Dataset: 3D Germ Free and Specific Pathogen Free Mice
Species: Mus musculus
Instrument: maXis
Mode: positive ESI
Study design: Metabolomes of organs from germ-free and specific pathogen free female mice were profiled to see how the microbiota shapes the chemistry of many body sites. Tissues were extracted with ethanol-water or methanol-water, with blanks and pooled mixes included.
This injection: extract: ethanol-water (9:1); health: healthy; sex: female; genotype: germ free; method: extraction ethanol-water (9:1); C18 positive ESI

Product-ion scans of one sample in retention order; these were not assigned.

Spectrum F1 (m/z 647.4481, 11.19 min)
strong (>30%): 211.059 647.449
medium (5-30%): 123.048 190.126 193.053 203.086 206.897 210.250 210.873 228.852 229.071 245.126 276.167 286.145 304.166 308.816 309.130 322.167 332.155 350.162 423.197 424.232 431.347 434.294 441.229 462.286 477.331 535.318 536.326 544.504 587.426 587.562 623.407 644.463 644.522 645.535

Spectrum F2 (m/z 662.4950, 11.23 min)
strong (>30%): 662.495
medium (5-30%): 133.088 148.988 162.017 211.168 216.926 226.967 233.181 239.144 240.172 249.182 253.142 286.850 293.193 295.188 298.212 319.150 342.371 371.157 383.144 391.215 420.310 421.290 434.407 437.828 439.210 448.293 478.315 495.002 495.268 515.118 521.222 550.374 551.333 558.523 603.405

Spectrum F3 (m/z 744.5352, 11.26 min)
strong (>30%): 744.532
medium (5-30%): 60.938 137.063 145.088 149.067 159.143 164.927 165.090 171.105 181.964 186.122 200.122 200.958 211.103 215.143 226.949 271.116 271.139 287.179 287.203 288.991 294.174 299.135 306.151 317.928 369.387 393.276 408.977 448.964 497.418 570.545 575.108 631.391 664.993 668.592 742.514

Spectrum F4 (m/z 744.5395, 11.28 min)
strong (>30%): 744.537
medium (5-30%): 118.100 175.133 181.978 185.139 190.907 208.940 213.766 214.086 216.926 222.135 226.958 233.047 240.125 251.081 252.184 272.100 280.858 282.142 289.996 308.150 323.082 339.130 350.919 361.246 364.254 391.065 394.231 413.978 418.256 464.188 630.393 632.407 697.462 705.448 742.517

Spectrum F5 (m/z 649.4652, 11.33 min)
strong (>30%): 649.463
medium (5-30%): 213.079 477.319 537.341 589.446 647.446
weak (<5%): 97.074 116.965 139.086 146.912 148.994 158.990 179.074 194.131 195.068 207.140 208.042 229.072 261.169 291.063 292.921 294.137 305.255 423.198 425.235 478.319 535.325 536.332 538.342 539.355 588.457 590.441 602.354 644.416 646.365 646.496

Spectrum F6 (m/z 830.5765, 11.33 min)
strong (>30%): 830.576
medium (5-30%): 87.052 113.102 145.089 156.959 162.050 166.101 233.114 291.195 306.187 307.151 315.746 334.170 335.168 342.190 350.161 352.177 353.189 377.226 402.879 417.277 501.426 524.990 554.966 649.452 663.314 663.427 678.970 721.643 751.667 769.556 771.581 786.305 820.515 826.608 828.557

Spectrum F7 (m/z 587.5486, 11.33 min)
strong (>30%): 587.547
medium (5-30%): 80.959 95.096 117.100 148.948 158.963 167.078 175.133 181.953 193.082 197.122 207.830 253.101 254.995 278.823 284.811 310.928 332.833 342.208 345.156 353.321 375.992 386.104 393.225 401.392 408.227 414.100 417.236 475.173 486.393 505.583 545.350 565.383 584.414 585.447 585.635

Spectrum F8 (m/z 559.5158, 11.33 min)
strong (>30%): 559.516
medium (5-30%): 87.048 121.034 151.152 158.047 170.049 183.057 217.040 230.976 232.908 249.100 258.991 259.148 260.103 282.069 287.048 289.252 316.180 326.191 335.257 359.340 365.090 376.038 389.337 446.198 448.936 457.286 487.406 500.994 506.710 513.458 513.525 515.325 518.393 536.871 557.460

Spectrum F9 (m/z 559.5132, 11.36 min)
strong (>30%): 559.517
medium (5-30%): 90.987 109.994 175.114 181.039 201.079 216.936 232.985 234.998 242.852 252.752 269.126 270.978 297.126 301.128 305.184 310.114 320.869 331.180 335.135 394.233 418.258 423.248 430.985 449.275 457.295 468.104 493.470 513.374 515.314 515.430 526.241 536.360 543.151 557.443 557.490

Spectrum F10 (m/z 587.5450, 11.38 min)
strong (>30%): 587.548
medium (5-30%): 82.956 100.924 115.967 135.011 158.972 198.063 209.118 216.925 226.959 238.004 244.845 258.147 266.144 279.118 279.154 286.990 295.095 295.153 300.808 305.240 344.299 352.909 395.221 400.929 421.232 423.254 467.821 471.030 494.986 496.810 544.464 578.946 581.465 583.883 585.503

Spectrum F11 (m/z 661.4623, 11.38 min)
strong (>30%): 661.463
medium (5-30%): 87.051 90.984 153.100 163.007 203.000 223.099 226.945 249.181 251.124 251.200 255.007 261.190 266.978 295.188 299.307 308.811 309.272 318.829 339.956 357.138 366.945 381.189 405.303 417.113 449.322 477.315 478.328 497.280 508.325 549.337 550.343 558.863 618.406 619.410 659.491

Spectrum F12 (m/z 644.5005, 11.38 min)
strong (>30%): 213.080 535.324
medium (5-30%): 45.026 72.031 121.068 133.089 151.048 157.115 167.072 167.929 178.115 185.087 188.955 193.052 195.079 195.103 211.063 215.087 231.090 253.239 256.874 270.975 315.303 321.272 338.821 365.193 391.282 391.327 392.280 402.235 422.326 426.335 434.762 532.360 560.033 587.417

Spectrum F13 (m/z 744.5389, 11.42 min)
strong (>30%): 744.538
medium (5-30%): 87.052 216.925 308.152 684.516 685.520 687.480 688.497 742.518
weak (<5%): 109.976 122.067 205.088 210.080 219.106 244.136 251.093 255.186 260.128 269.106 270.105 290.144 293.708 305.168 310.850 325.157 382.942 385.237 572.387 573.403 588.689 603.488 607.546 631.396 632.415 635.367 725.568

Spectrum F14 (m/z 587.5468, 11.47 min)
strong (>30%): 80.959 587.544
medium (5-30%): 82.956 90.980 162.050 164.922 199.128 211.132 231.082 238.922 241.124 252.968 263.254 269.992 273.140 283.114 284.823 302.946 334.947 357.236 365.166 387.139 387.245 393.292 398.985 401.256 427.227 454.940 521.116 529.428 533.344 544.340 580.192 584.307 584.552 585.480

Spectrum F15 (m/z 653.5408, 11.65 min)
strong (>30%): 264.122
medium (5-30%): 90.983 132.105 161.062 162.997 175.114 176.067 177.018 191.045 192.142 216.924 220.151 225.077 236.131 262.099 265.074 265.129 268.295 282.130 290.943 330.988 337.110 353.259 360.866 371.170 381.335 394.257 394.355 398.321 412.352 421.876 432.236 526.345 544.362 650.415 651.444

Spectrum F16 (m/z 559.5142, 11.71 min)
strong (>30%): 559.514
medium (5-30%): 90.987 97.069 107.971 148.981 162.052 191.010 209.086 225.152 226.963 227.125 241.040 250.224 255.051 257.135 265.272 268.852 273.977 283.291 284.265 317.269 328.203 353.025 373.129 391.008 393.193 395.257 399.282 437.194 458.542 500.201 513.330 515.320 521.964 557.451 557.516

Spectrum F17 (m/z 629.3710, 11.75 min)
strong (>30%): 629.369
medium (5-30%): 90.985 128.940 135.011 152.049 158.972 162.998 167.109 183.051 191.029 196.104 208.920 230.254 234.085 234.295 238.903 253.999 269.985 270.998 279.088 284.038 289.227 300.977 311.345 357.209 367.170 367.213 371.148 371.178 414.952 439.141 595.298 626.395 626.883 627.510 627.576

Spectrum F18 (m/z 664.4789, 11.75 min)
strong (>30%): 166.100 200.126 204.135 261.173 266.926 288.943 302.005 318.162 320.207 346.164 389.908 399.239 430.231 431.824 543.347 661.460 662.470 664.477
medium (5-30%): 190.975 200.955 205.059 226.961 254.049 258.163 337.209 338.957 362.918 404.239 441.126 474.843 492.985 528.844 539.138 598.985 599.282 661.839

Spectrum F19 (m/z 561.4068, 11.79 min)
strong (>30%): 559.382 559.514
medium (5-30%): 120.995 163.002 167.119 174.997 191.041 206.898 207.128 208.925 223.090 228.857 249.109 252.974 287.149 299.197 310.129 323.245 354.952 359.023 377.160 393.209 412.854 438.442 440.338 444.100 445.324 451.288 453.859 485.660 497.356 510.551 524.975 554.099 558.365 559.629

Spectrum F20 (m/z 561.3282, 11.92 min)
strong (>30%): 559.383 559.518 561.328
medium (5-30%): 82.955 90.984 122.997 165.111 184.904 186.999 196.972 213.180 215.059 217.166 223.887 225.171 254.146 282.279 285.031 320.860 321.986 337.134 371.159 373.145 379.438 400.234 401.217 411.265 461.345 470.307 508.336 515.315 516.327 536.364 539.367 556.316 558.494

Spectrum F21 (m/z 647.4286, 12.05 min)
strong (>30%): 608.420 609.422 647.432
medium (5-30%): 90.984 94.072 175.041 178.976 193.094 199.965 207.212 216.101 216.929 218.930 220.970 249.038 258.960 272.937 312.297 329.156 341.154 342.723 350.275 354.279 357.151 359.152 362.251 366.300 375.919 426.944 591.374 597.515 609.219 610.029 610.416 643.357 644.337

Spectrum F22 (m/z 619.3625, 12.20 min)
strong (>30%): 184.892 619.370
medium (5-30%): 107.013 107.969 115.080 158.968 174.100 176.067 182.054 218.114 227.961 230.133 260.156 297.294 300.893 302.011 318.101 322.212 338.347 341.148 346.074 376.163 377.305 378.820 390.465 399.142 399.313 425.050 536.947 545.864 574.353 579.016 615.573 617.391 617.404 617.441

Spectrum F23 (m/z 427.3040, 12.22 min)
strong (>30%): 425.279 427.301
medium (5-30%): 90.982 98.075 123.048 144.119 144.989 147.021 158.970 176.071 177.082 184.164 189.027 191.032 199.002 226.952 244.845 295.140 297.158 311.289 315.170 331.185 358.861 359.210 365.132 365.162 367.255 367.331 368.345 371.164 371.246 372.162 376.373 390.184 425.327 425.360

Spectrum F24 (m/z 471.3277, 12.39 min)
strong (>30%): 471.326
medium (5-30%): 90.984 134.953 135.011 140.069 158.967 175.920 218.115 218.917 218.997 221.010 236.901 261.113 263.063 270.985 287.172 302.970 305.324 337.133 343.219 344.129 347.137 347.178 352.943 358.168 360.036 371.161 372.154 403.256 414.284 423.508 425.748 449.288 467.997 469.121 469.380

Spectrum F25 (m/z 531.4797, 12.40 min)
strong (>30%): 531.482
medium (5-30%): 134.021 135.008 148.988 158.965 174.940 186.938 186.960 195.100 196.137 226.948 229.105 256.911 265.178 268.125 279.077 283.176 284.814 284.928 305.166 328.980 354.803 376.899 377.347 411.459 434.971 451.003 451.788 463.230 485.289 485.429 489.014 529.353 529.383 529.459 529.472

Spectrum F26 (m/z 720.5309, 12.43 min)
strong (>30%): 720.534
medium (5-30%): 140.071 158.968 170.971 174.956 200.121 216.970 241.962 246.139 247.057 255.161 291.220 294.083 324.073 352.194 392.041 428.774 435.974 436.276 437.187 437.270 440.218 452.280 476.145 491.359 497.268 533.340 539.025 608.398 609.425 610.405 614.794 677.421 686.292 718.639 719.007

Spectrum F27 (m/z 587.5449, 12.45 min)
strong (>30%): 587.548
medium (5-30%): 80.959 103.047 120.997 128.964 133.092 134.028 148.986 149.105 178.821 212.078 219.103 252.875 278.955 282.967 284.953 294.938 307.882 309.108 329.277 375.078 387.240 418.979 429.283 518.269 521.320 521.383 528.406 533.430 539.402 542.712 543.231 553.336 565.367 585.292 585.497

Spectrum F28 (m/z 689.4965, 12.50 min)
strong (>30%): 689.494
medium (5-30%): 99.050 117.059 158.973 164.014 176.065 189.013 201.954 217.079 226.952 230.988 242.280 255.300 270.973 278.193 283.272 288.958 289.177 298.861 298.981 302.839 303.144 318.989 323.143 356.955 452.870 469.079 482.988 577.367 577.438 579.366 579.435 587.387 619.521 686.440 687.447

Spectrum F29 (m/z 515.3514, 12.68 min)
strong (>30%): 515.346
medium (5-30%): 88.081 107.969 140.964 151.075 163.073 184.984 193.117 222.997 231.096 241.076 243.946 256.264 261.096 276.093 280.866 282.164 283.265 286.168 287.070 290.895 319.143 321.142 336.811 343.118 374.191 381.797 390.068 444.299 469.315 472.388 473.257 494.556 512.513 513.413 513.504

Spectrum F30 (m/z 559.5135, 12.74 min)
strong (>30%): 559.513
medium (5-30%): 80.955 88.054 90.983 140.910 148.935 148.991 150.977 158.965 174.961 179.076 184.981 186.909 218.917 226.957 227.035 232.100 233.204 288.156 292.141 292.274 300.004 310.878 328.974 344.206 359.323 403.216 403.252 460.130 483.291 499.360 514.505 515.310 517.359 521.364 549.824

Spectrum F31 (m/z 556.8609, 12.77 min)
strong (>30%): 90.913 90.984 124.095 148.982 158.026 158.968 163.007 181.088 185.891 222.013 226.954 236.935 245.075 247.221 256.912 261.177 273.231 299.255 304.827 318.999 321.204 323.760 371.161 388.991 411.014 429.205 431.206 440.459 491.089 505.367 508.711 511.373 539.429 553.851 554.342 554.375

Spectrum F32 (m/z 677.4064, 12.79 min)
strong (>30%): 677.408
medium (5-30%): 112.089 131.038 135.007 147.124 180.904 202.998 214.167 226.956 256.085 263.163 270.979 289.028 311.177 316.127 324.989 340.951 345.030 347.046 350.212 351.161 358.940 360.890 373.218 392.032 424.487 424.925 434.245 451.327 495.258 498.892 502.882 543.149 583.400 675.385 675.447

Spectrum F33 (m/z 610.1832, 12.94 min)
strong (>30%): 239.098 355.070
medium (5-30%): 76.978 90.984 135.006 147.070 149.050 150.045 158.965 167.064 216.926 221.084 240.099 252.880 267.079 268.001 270.720 281.054 283.024 285.009 286.013 287.003 299.061 300.064 336.845 344.977 346.975 356.072 357.067 365.865 373.078 415.036 416.034 417.042 418.992 489.069

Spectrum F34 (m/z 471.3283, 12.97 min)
strong (>30%): 471.327
medium (5-30%): 132.991 140.974 141.149 148.984 163.000 174.137 178.006 181.950 196.104 217.010 267.086 268.924 269.042 287.014 287.044 301.177 311.121 352.118 362.159 362.299 365.230 380.305 385.322 387.178 398.088 401.240 404.199 407.218 407.307 410.136 412.163 468.562 469.044 469.271 469.379

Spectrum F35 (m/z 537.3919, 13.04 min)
strong (>30%): 537.393
medium (5-30%): 282.288
weak (<5%): 80.955 156.983 174.901 191.026 195.098 207.056 216.924 240.241 244.888 257.275 261.045 265.217 274.701 281.294 282.339 290.970 291.798 299.086 299.306 300.315 311.297 318.798 337.807 367.226 373.301 375.181 381.798 398.297 398.813 409.177 409.346 476.780 497.284 535.320

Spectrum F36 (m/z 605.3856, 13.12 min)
strong (>30%): 537.395 538.400 539.388 603.409
medium (5-30%): 89.010 89.091 100.089 143.021 188.034 197.924 265.954 269.245 329.102 329.214 343.213 367.336 369.209 402.110 406.948 425.160 441.099 444.341 467.673 490.321 532.479 535.260 536.488 537.448 538.477 538.514 538.934 540.906 556.772 573.557 603.527
weak (<5%): 533.465

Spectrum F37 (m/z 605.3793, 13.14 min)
strong (>30%): 537.392 538.396
medium (5-30%): 97.109 183.103 197.063 202.987 203.140 208.969 216.925 243.286 298.187 321.137 331.225 349.427 365.231 370.668 384.274 417.236 421.225 463.914 467.436 467.676 523.856 531.826 537.267 539.398 602.480 602.602 603.406
weak (<5%): 164.886 329.202 369.204 393.277 400.985 432.751 550.008

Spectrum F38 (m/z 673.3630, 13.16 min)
strong (>30%): 537.393
medium (5-30%): 158.965 177.121 200.952 203.023 237.170 258.102 292.210 303.912 308.880 389.253 401.179 417.182 472.463 484.906 538.396 539.401 540.380 558.463 652.564 670.334 670.432 670.921
weak (<5%): 174.946 263.953 272.972 394.333 399.227 404.915 501.874 537.462 539.032 540.829 556.544 558.543 647.774

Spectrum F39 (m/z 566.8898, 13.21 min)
strong (>30%): 158.968 226.954
medium (5-30%): 90.984 98.941 140.079 159.979 160.038 162.055 163.010 165.022 215.094 227.955 229.990 242.930 246.007 282.281 284.303 292.996 294.171 294.937 310.312 313.327 316.290 320.105 323.965 342.326 348.967 359.370 362.039 362.921 362.952 363.872 371.147 381.971 497.175
weak (<5%): 564.400
